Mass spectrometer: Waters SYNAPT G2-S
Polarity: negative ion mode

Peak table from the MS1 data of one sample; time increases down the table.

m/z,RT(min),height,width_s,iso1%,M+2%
297.900,13.89,9.2e2,60,-,-
294.829,13.89,6.1e2,31,-,-
196.913,13.89,5.5e2,36,-,-
556.815,13.89,4.8e2,33,-,-
191.935,13.89,4.6e2,33,-,-
605.751,13.89,4.5e2,36,56,-
279.857,13.89,4.4e2,33,-,-
595.696,13.89,3.8e2,28,-,-
576.757,13.89,3.8e2,33,-,-
495.737,13.89,3.2e2,24,-,-
463.767,13.89,3.1e2,16,-,-
193.917,13.89,3.1e2,60,-,-
595.802,13.89,3.1e2,60,-,-
162.983,13.89,3.0e2,31,-,-
410.811,13.89,2.5e2,28,-,-
188.010,13.89,2.4e2,24,-,-
543.818,13.89,2.2e2,35,-,-
174.879,13.89,2.1e2,31,-,-
358.824,13.89,2.1e2,28,-,-
222.845,13.89,2.0e2,28,-,-
643.846,13.89,1.3e2,24,-,-
350.857,13.95,9.2e2,28,-,-
237.907,13.95,6.9e2,51,-,-
391.842,13.95,4.5e2,40,-,-
574.757,13.95,4.5e2,56,-,-
357.831,13.95,3.2e2,35,-,-
437.847,13.95,2.9e2,25,-,-
673.741,13.95,2.1e2,28,-,-
267.898,13.95,1.9e2,31,-,-
443.863,14.03,7.8e2,56,-,-
418.844,14.03,4.9e2,31,-,-
307.890,14.03,4.4e2,28,-,-
388.799,14.03,4.0e2,40,-,-
376.882,14.03,2.8e2,23,-,-
591.722,14.03,2.4e2,31,-,-
565.805,14.03,2.4e2,36,-,-
428.794,14.09,3.8e2,43,-,-
331.861,14.09,1.9e2,41,-,-
272.874,14.09,1.8e2,44,-,-
477.830,14.09,1.7e2,36,-,-
511.849,14.17,2.6e2,40,-,-
322.913,14.17,2.1e2,20,-,-
309.869,14.17,1.9e2,33,-,-
392.779,14.17,1.6e2,36,-,-
605.759,14.17,1.6e2,36,-,-
422.821,14.22,4.1e2,48,-,-
290.883,14.22,3.4e2,60,-,-
560.792,14.22,2.9e2,40,-,-
353.851,14.22,2.6e2,20,-,-
467.837,14.22,1.1e2,39,-,-
501.860,14.36,3.6e2,36,-,-
227.893,14.36,1.6e2,41,-,-
289.936,14.42,1.9e2,41,-,-
330.879,14.42,1.6e2,41,-,-
197.893,14.42,1.4e2,36,-,-
437.853,14.42,1.3e2,28,-,-
421.809,14.49,3.3e2,28,-,-
272.881,14.69,2.9e2,15,-,-
534.833,14.69,1.9e2,28,-,-
